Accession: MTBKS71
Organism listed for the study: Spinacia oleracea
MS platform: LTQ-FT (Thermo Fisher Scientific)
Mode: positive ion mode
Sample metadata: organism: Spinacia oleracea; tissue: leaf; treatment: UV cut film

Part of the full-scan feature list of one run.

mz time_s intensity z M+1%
502.545 657 7.3e3 - -
425.232 657 6.7e3 - -
394.861 658 8.2e3 - -
907.433 658 7.8e3 - -
614.230 660 8.0e3 - -
350.117 663 1.2e4 1 20
552.812 665 8.6e3 - -
614.248 667 8.8e3 - -
1119.728 667 8.8e3 - -
249.206 673 7.8e3 1 16
236.184 675 7.4e3 - -
551.353 677 9.7e3 - -
691.024 683 1.0e4 - -
552.817 683 8.4e3 - -
614.219 687 8.1e3 - -
278.573 687 6.6e3 - -
551.854 691 8.5e3 - -
614.243 693 9.7e3 - -
691.023 693 8.3e3 - -
552.822 693 7.3e3 - -
789.737 693 6.9e3 - -
614.261 698 7.2e3 - -
236.184 700 6.8e3 - -
614.274 702 8.9e3 - -
812.420 702 7.6e3 - -
344.487 704 8.7e3 - -
789.762 704 6.9e3 - -
535.189 704 6.8e3 - -
348.071 706 2.5e4 - -
691.037 706 1.1e4 - -
552.832 706 1.0e4 - -
425.258 706 7.6e3 - -
552.816 709 1.9e4 - -
394.872 709 1.5e4 - -
425.244 709 1.3e4 - -
460.680 709 1.0e4 - -
502.549 709 7.1e3 - -
614.232 711 2.3e4 - -
552.807 711 2.0e4 - -
102.362 711 1.6e4 - -
